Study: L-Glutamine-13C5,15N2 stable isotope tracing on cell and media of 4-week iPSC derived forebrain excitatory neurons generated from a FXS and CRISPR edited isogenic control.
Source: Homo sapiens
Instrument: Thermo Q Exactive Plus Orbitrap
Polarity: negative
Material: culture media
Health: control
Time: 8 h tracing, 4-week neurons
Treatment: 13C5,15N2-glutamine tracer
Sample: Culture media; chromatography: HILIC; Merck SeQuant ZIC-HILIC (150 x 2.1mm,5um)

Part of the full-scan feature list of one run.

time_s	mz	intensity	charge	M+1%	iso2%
482	283.075	1.6e5	-	-	-
482	275.090	1.6e5	-	-	-
482	326.038	1.4e5	-	-	-
484	121.028	5.4e5	-	-	-
484	152.065	4.8e5	-	-	-
484	466.124	2.6e5	1	15	-
484	129.031	2.5e5	-	-	-
484	171.102	1.9e5	-	-	-
484	494.190	8.8e5	-	-	-
485	189.053	5.8e5	-	-	-
485	150.052	5.0e5	-	-	-
485	194.070	2.9e5	-	-	-
485	91.021	2.5e5	-	-	-
485	199.170	2.4e5	-	-	-
485	157.086	1.6e5	-	-	-
486	341.109	7.7e5	1	16	-
486	231.062	3.5e5	-	-	-
486	105.065	1.8e5	-	-	-
486	495.193	1.6e5	-	-	-
486	236.078	1.5e5	-	-	-
488	165.066	2.3e5	-	-	-
488	265.084	2.2e5	-	-	-
488	269.080	2.1e5	-	-	-
488	225.078	2.0e5	-	-	-
488	321.122	1.9e5	-	-	-
488	274.095	1.9e5	-	-	-
488	290.116	1.7e5	-	-	-
488	301.106	1.6e5	-	-	-
488	326.138	1.6e5	-	-	-
489	174.054	5.1e5	-	-	-
489	119.035	4.9e5	-	-	-
489	168.041	4.0e5	-	-	-
489	167.045	3.8e5	-	-	-
489	201.041	3.2e5	-	-	-
489	149.071	3.0e5	-	-	-
489	541.058	2.8e5	-	-	-
489	198.042	2.4e5	-	-	-
489	176.093	2.3e5	-	-	-
489	263.105	1.9e5	-	-	-
491	220.084	5.0e5	-	-	-
491	178.073	4.5e5	-	-	-
491	176.065	4.0e5	-	-	-
491	195.067	3.9e5	-	-	-
491	103.034	3.8e5	-	-	-
491	240.100	3.2e5	-	-	-
491	141.020	3.1e5	-	-	-
491	204.052	3.1e5	-	-	-
491	199.081	2.5e5	-	-	-
491	185.057	2.2e5	-	-	-
491	224.058	2.2e5	-	-	-
491	84.044	2.1e5	-	-	-
491	232.120	2.0e5	-	-	-
491	228.052	2.0e5	-	-	-
491	271.132	1.9e5	-	-	-
491	248.115	1.7e5	-	-	-
491	292.096	1.7e5	-	-	-
491	247.084	1.6e5	-	-	-
491	234.063	1.5e5	-	-	-
491	228.100	1.5e5	-	-	-
492	134.054	2.3e5	-	-	-
494	117.020	1.1e6	-	-	-
494	171.102	1.9e5	-	-	-
494	335.139	1.8e5	-	-	-
495	171.138	3.2e5	-	-	-
495	308.077	2.6e5	-	-	-
496	112.984	3.6e5	-	-	-
496	164.071	2.2e5	-	-	-
496	128.932	1.5e5	-	-	-
497	328.059	3.0e5	-	-	-
498	99.044	4.9e5	-	-	-
499	126.935	2.9e5	-	-	-
499	179.093	2.5e5	-	-	-
499	310.091	2.2e5	-	-	-
499	338.067	1.7e5	-	-	-
499	83.012	1.7e5	-	-	-
499	140.034	1.5e5	-	-	-
501	100.039	9.0e5	-	-	-
501	84.019	4.1e5	-	-	-
501	119.035	3.6e5	-	-	-
501	156.041	2.8e5	-	-	-
501	188.065	2.5e5	-	-	-
501	102.018	2.0e5	-	-	-
501	85.003	2.0e5	-	-	-
501	219.052	1.8e5	-	-	-
501	313.088	1.7e5	-	-	-
501	277.106	1.4e5	-	-	-
502	310.084	6.6e5	-	-	-
502	261.073	3.8e5	-	-	-
502	281.116	3.4e5	-	-	-
502	272.089	3.0e5	-	-	-
502	143.070	1.8e5	-	-	-
503	129.031	1.1e6	-	-	-
505	151.055	2.3e5	-	-	-
506	156.056	1.2e6	-	-	-
506	73.016	1.2e6	-	-	-
506	151.050	1.2e6	-	-	-
506	205.073	1.2e6	-	-	-
506	164.082	1.2e6	-	-	-
506	174.078	1.1e6	-	-	-
506	119.060	1.1e6	-	-	-
